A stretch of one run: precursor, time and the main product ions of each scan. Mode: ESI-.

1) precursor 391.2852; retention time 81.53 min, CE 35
(327.286, 324);(345.348, 999);(346.674, 40);(347.357, 503);(355.320, 330);(373.378, 35);(376.373, 11).

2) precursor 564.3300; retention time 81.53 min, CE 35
(468.304, 17);(484.109, 18);(503.280, 129);(504.427, 999);(526.331, 24);(528.347, 22);(550.634, 21).

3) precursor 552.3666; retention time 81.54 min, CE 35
(457.409, 29);(492.496, 721);(493.479, 999);(503.397, 24);(507.251, 13);(509.379, 10);(517.119, 19);(538.546, 18).

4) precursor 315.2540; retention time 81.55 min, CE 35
(154.856, 58);(171.085, 148);(172.105, 64);(279.260, 226);(280.280, 96);(293.343, 55);(294.343, 47);(295.303, 186);(297.315, 999);(311.254, 48).

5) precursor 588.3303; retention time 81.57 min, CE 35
(303.396, 16);(528.301, 999).

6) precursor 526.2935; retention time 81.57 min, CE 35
(214.106, 23);(231.156, 12);(285.294, 123);(329.381, 999);(465.937, 13);(488.167, 11);(490.268, 14).

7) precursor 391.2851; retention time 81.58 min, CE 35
(327.281, 316);(345.424, 999);(347.320, 557);(355.328, 335);(356.096, 14);(373.302, 49);(376.252, 18).

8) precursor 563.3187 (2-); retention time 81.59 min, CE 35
(279.237, 25);(397.630, 13);(468.232, 18);(496.106, 11);(502.557, 19);(504.271, 999);(528.141, 37).

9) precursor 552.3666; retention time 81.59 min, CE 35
(221.917, 27);(457.246, 47);(492.433, 999);(493.426, 913);(503.376, 11);(507.255, 12);(509.471, 17);(515.051, 19);(517.234, 31);(538.768, 14).

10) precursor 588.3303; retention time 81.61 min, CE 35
(303.380, 29);(528.312, 999).

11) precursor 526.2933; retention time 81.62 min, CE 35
(214.095, 26);(279.302, 15);(285.348, 122);(329.367, 999);(466.464, 52);(490.206, 21).

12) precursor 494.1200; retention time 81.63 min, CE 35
(224.115, 68);(225.043, 24);(404.453, 35);(455.400, 243);(456.263, 999);(457.238, 520);(458.279, 721);(475.341, 25);(476.211, 34);(480.234, 21).

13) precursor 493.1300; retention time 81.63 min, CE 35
(224.074, 111);(267.259, 23);(403.348, 78);(404.413, 25);(454.209, 429);(455.359, 406);(456.329, 999);(457.234, 641);(458.277, 41);(478.104, 24).

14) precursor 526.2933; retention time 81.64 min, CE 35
(259.225, 112);(277.239, 85);(286.345, 48);(303.277, 999);(329.380, 160);(330.380, 330);(331.373, 119);(467.542, 48);(478.416, 195);(492.289, 54).

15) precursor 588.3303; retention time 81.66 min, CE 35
(303.381, 21);(528.305, 999);(529.314, 10).

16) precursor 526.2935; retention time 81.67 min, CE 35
(213.963, 30);(231.282, 36);(285.309, 104);(329.281, 999);(430.287, 14);(438.225, 14);(466.340, 78);(480.348, 23);(488.064, 29);(490.111, 29).

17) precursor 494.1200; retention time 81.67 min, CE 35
(225.143, 15);(403.276, 12);(404.429, 18);(406.808, 13);(407.442, 28);(455.368, 132);(456.277, 999);(457.253, 217);(458.190, 601);(475.296, 12).

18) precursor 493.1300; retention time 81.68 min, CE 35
(224.102, 78);(403.438, 60);(404.480, 27);(446.424, 13);(454.245, 489);(455.388, 434);(456.264, 999);(457.283, 691);(458.372, 35);(475.247, 30).

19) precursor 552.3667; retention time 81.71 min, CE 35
(221.943, 26);(456.301, 52);(492.408, 999);(514.258, 17);(516.147, 21);(535.056, 11).

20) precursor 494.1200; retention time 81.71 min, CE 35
(224.205, 20);(404.451, 17);(407.454, 47);(433.456, 23);(447.240, 18);(455.213, 160);(456.236, 999);(457.223, 409);(458.226, 616);(479.205, 25).

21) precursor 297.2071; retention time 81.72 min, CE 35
(182.877, 12);(235.279, 999);(253.168, 65);(261.927, 15);(279.231, 394).

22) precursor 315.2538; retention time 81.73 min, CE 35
(171.209, 97);(253.240, 26);(271.291, 24);(277.320, 33);(279.199, 172);(280.188, 25);(283.142, 24);(293.339, 47);(295.280, 163);(297.280, 999).

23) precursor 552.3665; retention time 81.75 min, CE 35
(221.903, 29);(456.166, 36);(492.425, 999);(502.179, 12);(516.187, 17).

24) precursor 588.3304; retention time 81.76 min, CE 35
(303.283, 15);(528.354, 999);(529.458, 342).

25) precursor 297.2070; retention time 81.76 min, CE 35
(235.240, 999);(253.245, 54);(261.965, 16);(279.232, 453);(282.184, 14).

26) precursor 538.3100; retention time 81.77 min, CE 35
(253.202, 16);(446.314, 14);(449.930, 11);(464.185, 12);(478.421, 999);(500.025, 88);(502.063, 158);(507.304, 14);(519.779, 30);(521.301, 14).

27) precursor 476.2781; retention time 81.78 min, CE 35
(196.041, 16);(214.043, 14);(279.255, 999);(388.412, 12);(430.220, 17);(440.190, 41);(457.912, 50).

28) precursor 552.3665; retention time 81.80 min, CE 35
(221.770, 26);(456.212, 25);(492.413, 999);(514.105, 10);(516.182, 17).

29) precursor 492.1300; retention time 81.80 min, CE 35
(224.120, 63);(267.252, 29);(403.417, 33);(445.383, 15);(454.221, 502);(455.357, 220);(456.232, 999);(457.261, 24);(473.301, 19);(474.385, 12).

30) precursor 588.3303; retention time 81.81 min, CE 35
(303.363, 39);(304.374, 12);(528.327, 999);(529.322, 449).

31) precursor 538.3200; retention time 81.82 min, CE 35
(179.899, 22);(422.182, 20);(446.354, 36);(463.948, 19);(478.344, 999);(482.292, 21);(484.097, 15);(494.394, 15);(500.162, 66);(502.050, 246).

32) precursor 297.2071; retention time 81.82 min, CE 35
(229.255, 11);(235.222, 999);(236.281, 13);(253.231, 78);(261.768, 40);(279.240, 434);(282.063, 22);(283.186, 11).

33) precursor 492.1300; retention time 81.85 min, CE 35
(224.174, 78);(403.356, 81);(454.221, 454);(455.374, 193);(456.228, 999);(457.170, 24);(476.397, 11).

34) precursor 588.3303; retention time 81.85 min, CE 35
(303.295, 19);(528.309, 999);(529.409, 494).

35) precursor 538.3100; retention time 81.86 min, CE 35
(253.280, 18);(407.381, 16);(446.135, 18);(448.266, 20);(478.426, 999);(494.344, 17);(495.308, 19);(500.203, 80);(502.058, 145);(521.431, 15).

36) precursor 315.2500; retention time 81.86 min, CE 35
(155.104, 32);(183.115, 41);(199.184, 83);(229.148, 29);(253.270, 50);(269.095, 29);(293.185, 47);(295.222, 168);(297.306, 999);(298.204, 41).

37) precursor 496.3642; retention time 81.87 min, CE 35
(425.333, 75);(434.376, 83);(458.236, 999);(459.318, 209);(460.227, 207);(461.363, 191);(478.418, 91);(479.315, 84);(481.335, 144);(482.380, 160).

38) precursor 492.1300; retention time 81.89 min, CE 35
(224.071, 81);(267.186, 22);(403.367, 47);(445.867, 33);(454.203, 453);(455.170, 151);(456.207, 999);(457.173, 17);(474.232, 11);(475.568, 14).

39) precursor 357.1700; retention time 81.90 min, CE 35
(109.012, 45);(229.093, 10);(247.089, 999);(248.169, 41);(285.173, 14);(289.203, 17);(299.345, 12);(313.351, 59);(339.300, 267);(341.200, 42).

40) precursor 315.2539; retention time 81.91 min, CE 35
(183.162, 29);(199.146, 91);(253.257, 19);(269.333, 24);(271.297, 20);(279.214, 81);(293.333, 26);(295.199, 176);(297.268, 999);(298.325, 50).

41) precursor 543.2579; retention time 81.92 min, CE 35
(152.904, 76);(227.194, 591);(241.081, 240);(315.112, 442);(363.249, 331);(492.387, 999);(493.505, 535);(496.985, 57);(504.846, 76);(525.335, 122).

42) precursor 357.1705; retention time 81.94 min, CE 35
(108.907, 35);(247.123, 999);(248.197, 34);(289.260, 11);(313.250, 34);(323.210, 15);(339.368, 119);(341.274, 25).

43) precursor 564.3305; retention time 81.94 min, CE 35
(279.301, 21);(468.154, 11);(504.295, 999);(528.050, 18).

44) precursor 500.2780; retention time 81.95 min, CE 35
(195.909, 20);(205.186, 19);(259.258, 80);(303.260, 999);(454.274, 47);(462.114, 20);(463.919, 27);(464.971, 14);(481.376, 15);(482.258, 48).

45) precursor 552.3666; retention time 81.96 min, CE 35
(221.923, 11);(457.251, 29);(492.444, 999);(493.457, 748);(509.289, 17);(517.209, 13);(535.319, 11).

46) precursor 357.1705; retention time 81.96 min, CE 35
(108.952, 44);(247.167, 999);(248.163, 274);(289.228, 15);(313.299, 24);(314.227, 17);(339.307, 85);(340.308, 31).

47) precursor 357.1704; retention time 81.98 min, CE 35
(108.972, 46);(247.123, 999);(248.176, 36);(289.242, 17);(313.225, 46);(323.316, 11);(339.338, 63).

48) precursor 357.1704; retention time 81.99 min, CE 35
(109.002, 53);(247.162, 999);(248.157, 202);(289.145, 20);(313.239, 38);(314.308, 13);(339.237, 42);(340.342, 16).

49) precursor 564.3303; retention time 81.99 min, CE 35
(279.319, 45);(468.186, 14);(504.340, 999);(519.965, 14);(526.184, 13);(528.133, 15);(546.347, 10).

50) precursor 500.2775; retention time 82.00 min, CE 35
(259.323, 101);(301.339, 19);(303.267, 999);(439.317, 26);(446.374, 22);(454.214, 19);(462.028, 22);(464.229, 47);(482.296, 29);(486.078, 22).

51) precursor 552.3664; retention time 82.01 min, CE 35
(456.356, 12);(457.125, 26);(481.386, 15);(492.407, 712);(493.451, 999);(503.236, 16);(509.433, 20);(517.231, 19);(535.316, 25);(537.799, 12).

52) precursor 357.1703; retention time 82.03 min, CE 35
(108.956, 58);(247.179, 999);(248.138, 186);(289.250, 17);(313.237, 33);(339.290, 23).

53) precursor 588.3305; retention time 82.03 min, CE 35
(303.374, 32);(528.290, 999);(542.230, 11).

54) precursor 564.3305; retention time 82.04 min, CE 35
(468.218, 17);(504.318, 999);(520.274, 14);(525.956, 16);(528.274, 14).

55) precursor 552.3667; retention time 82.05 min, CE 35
(457.318, 32);(492.439, 559);(493.454, 999);(495.259, 12);(509.387, 13);(517.319, 24);(535.088, 13).

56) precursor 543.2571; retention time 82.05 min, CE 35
(152.956, 121);(227.245, 720);(241.096, 316);(315.179, 302);(363.338, 330);(381.450, 39);(492.470, 999);(493.523, 402);(505.070, 41);(508.072, 33).

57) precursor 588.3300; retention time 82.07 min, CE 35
(303.197, 24);(528.301, 999).

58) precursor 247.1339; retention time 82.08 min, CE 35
(107.845, 65);(121.963, 77);(123.044, 36);(134.041, 55);(148.011, 128);(175.192, 77);(191.073, 187);(203.121, 259);(219.122, 999);(229.012, 104).

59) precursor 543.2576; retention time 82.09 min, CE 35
(152.994, 71);(222.970, 51);(227.256, 478);(240.994, 315);(315.174, 393);(363.297, 318);(492.417, 999);(493.426, 450);(507.188, 56);(525.299, 53).

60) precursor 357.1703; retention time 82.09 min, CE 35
(108.981, 62);(110.046, 21);(247.271, 488);(248.174, 999);(249.162, 235);(290.251, 24);(314.294, 49);(340.318, 27);(341.375, 78);(343.327, 19).

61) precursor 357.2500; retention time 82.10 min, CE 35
(108.912, 51);(247.131, 999);(248.177, 66);(289.160, 18);(313.263, 38);(339.240, 15).

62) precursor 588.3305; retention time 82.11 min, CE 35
(303.216, 19);(528.389, 999);(552.192, 11).

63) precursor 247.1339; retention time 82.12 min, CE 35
(108.017, 56);(120.944, 38);(121.962, 86);(133.983, 75);(148.024, 164);(175.199, 88);(191.182, 159);(203.197, 240);(219.140, 999);(229.114, 67).

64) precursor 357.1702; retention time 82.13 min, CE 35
(108.941, 58);(110.007, 16);(247.108, 391);(248.139, 999);(249.217, 188);(290.312, 15);(314.251, 52);(315.298, 17);(340.171, 15);(341.253, 50).

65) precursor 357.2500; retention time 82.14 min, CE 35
(108.954, 63);(247.099, 999);(248.192, 80);(289.233, 25);(313.234, 32).

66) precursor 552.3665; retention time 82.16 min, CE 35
(221.915, 11);(456.188, 17);(492.419, 999).

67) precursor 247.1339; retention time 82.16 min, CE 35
(107.922, 68);(120.932, 56);(121.955, 78);(133.957, 63);(148.032, 153);(175.164, 84);(191.165, 192);(203.138, 209);(219.105, 999);(229.177, 88).

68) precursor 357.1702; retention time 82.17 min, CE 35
(108.956, 54);(109.940, 26);(247.159, 413);(248.159, 999);(249.233, 154);(290.255, 16);(314.273, 54);(340.223, 12);(341.273, 27).

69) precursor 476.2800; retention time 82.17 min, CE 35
(214.048, 11);(279.225, 999);(403.920, 11);(432.129, 17);(458.104, 35);(461.208, 16).

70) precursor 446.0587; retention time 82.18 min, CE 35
(408.238, 24);(410.152, 999);(411.160, 31);(427.223, 11);(430.294, 15).

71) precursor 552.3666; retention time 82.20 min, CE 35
(456.226, 18);(492.449, 999);(516.226, 11).

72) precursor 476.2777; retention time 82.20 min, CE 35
(279.298, 999);(432.305, 16);(433.159, 13);(440.143, 15);(443.858, 12);(457.784, 12);(462.349, 12).

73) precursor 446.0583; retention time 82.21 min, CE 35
(408.178, 16);(409.325, 44);(410.154, 999);(411.177, 44).

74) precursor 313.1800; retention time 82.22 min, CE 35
(186.074, 121);(243.191, 226);(251.298, 129);(255.146, 132);(269.284, 452);(271.270, 304);(285.163, 904);(295.078, 999);(296.200, 138);(298.321, 168).

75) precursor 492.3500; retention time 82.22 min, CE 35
(167.873, 15);(224.124, 89);(454.213, 442);(455.262, 68);(456.232, 999);(457.303, 161);(475.184, 11);(478.110, 18).

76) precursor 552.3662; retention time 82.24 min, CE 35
(456.071, 12);(492.431, 999);(516.126, 11).

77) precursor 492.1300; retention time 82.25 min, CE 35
(224.137, 125);(403.393, 94);(421.289, 13);(446.326, 11);(454.271, 373);(455.481, 357);(456.231, 999);(457.332, 15);(473.311, 14);(474.304, 13).

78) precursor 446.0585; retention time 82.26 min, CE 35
(399.362, 11);(408.245, 19);(410.098, 999);(411.228, 48).

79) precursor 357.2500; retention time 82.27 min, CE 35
(108.929, 43);(247.094, 999);(248.250, 77);(289.338, 16);(313.320, 40);(339.303, 14).

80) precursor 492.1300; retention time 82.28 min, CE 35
(224.101, 100);(403.374, 86);(434.379, 13);(454.199, 441);(455.352, 221);(456.272, 999);(457.215, 35);(473.328, 16);(476.044, 16);(477.516, 13).

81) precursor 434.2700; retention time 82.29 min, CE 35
(139.915, 84);(195.981, 999);(237.266, 247);(360.189, 45);(373.321, 613);(390.381, 37);(391.379, 45);(398.379, 73);(419.135, 40);(420.305, 66).

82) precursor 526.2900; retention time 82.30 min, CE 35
(196.054, 18);(285.348, 107);(329.292, 999);(438.458, 18);(465.327, 16);(466.468, 134);(488.028, 18);(508.084, 15);(511.333, 20);(512.445, 19).

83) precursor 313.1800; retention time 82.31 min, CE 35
(201.115, 72);(243.087, 123);(255.246, 91);(257.175, 101);(267.331, 147);(269.229, 384);(271.180, 300);(285.321, 622);(295.180, 999);(298.281, 154).

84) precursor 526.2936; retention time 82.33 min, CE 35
(195.991, 31);(231.257, 14);(279.280, 26);(285.268, 139);(329.378, 999);(438.338, 22);(465.318, 13);(466.395, 65);(488.230, 11);(490.187, 22).

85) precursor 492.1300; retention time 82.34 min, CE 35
(168.036, 15);(224.142, 87);(403.440, 87);(434.320, 35);(445.419, 26);(454.214, 437);(455.237, 251);(456.252, 999);(457.345, 24);(476.147, 17).

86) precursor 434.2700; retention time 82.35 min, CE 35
(140.043, 89);(153.043, 30);(195.982, 999);(197.019, 25);(237.189, 210);(373.343, 772);(374.306, 26);(398.229, 42);(416.050, 104);(419.275, 108).

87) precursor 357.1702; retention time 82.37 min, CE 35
(109.006, 46);(247.124, 999);(248.218, 35);(289.180, 23);(313.308, 34);(339.286, 17).

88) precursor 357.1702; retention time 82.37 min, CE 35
(108.939, 56);(247.118, 999);(248.149, 290);(289.269, 16);(313.243, 39);(314.331, 18);(339.251, 14).

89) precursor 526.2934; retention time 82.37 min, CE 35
(196.001, 16);(214.152, 14);(231.282, 16);(279.173, 34);(285.352, 126);(329.309, 999);(466.451, 50);(490.135, 10);(507.677, 11).

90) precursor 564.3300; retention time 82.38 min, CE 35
(468.016, 11);(476.434, 13);(504.303, 999);(518.345, 12);(519.336, 14).

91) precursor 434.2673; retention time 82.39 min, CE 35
(140.016, 61);(196.060, 999);(197.095, 21);(322.095, 24);(373.281, 726);(374.317, 25);(390.473, 22);(391.348, 63);(398.225, 41);(419.175, 71).

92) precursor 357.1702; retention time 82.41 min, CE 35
(108.964, 47);(247.104, 999);(248.232, 26);(289.148, 14);(313.340, 36);(339.372, 18).

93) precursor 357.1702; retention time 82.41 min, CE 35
(108.976, 47);(247.163, 999);(248.145, 160);(289.183, 12);(313.243, 28);(339.328, 10).

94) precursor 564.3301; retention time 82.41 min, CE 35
(279.295, 26);(504.416, 999);(546.171, 14).

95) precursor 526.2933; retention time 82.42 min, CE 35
(195.962, 30);(214.067, 21);(231.229, 17);(285.302, 142);(329.302, 999);(330.382, 534);(509.349, 13);(512.282, 10).

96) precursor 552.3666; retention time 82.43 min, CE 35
(456.987, 33);(492.455, 999);(493.507, 769);(509.347, 14);(517.257, 13);(525.276, 13);(535.163, 10).

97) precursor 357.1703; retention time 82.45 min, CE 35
(109.019, 54);(247.141, 999);(248.162, 341);(289.181, 11);(313.334, 33);(314.248, 13);(339.321, 28);(340.265, 11).

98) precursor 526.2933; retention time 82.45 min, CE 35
(195.981, 22);(214.016, 18);(231.248, 13);(285.329, 138);(329.286, 999);(330.323, 381).

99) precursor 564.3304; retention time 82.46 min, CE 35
(504.295, 999);(518.107, 14);(528.148, 18).

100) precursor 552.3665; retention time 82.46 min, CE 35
(209.213, 12);(221.830, 14);(457.267, 40);(492.446, 726);(493.464, 999);(507.166, 12);(515.275, 20);(517.279, 21);(525.369, 23);(535.550, 21).

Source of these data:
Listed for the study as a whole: food metagenome, blank sample
MS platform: LTQ-FT (Thermo Fisher Scientific)
Sample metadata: organism: food metagenome; food: Pork sausage Vienna
Title: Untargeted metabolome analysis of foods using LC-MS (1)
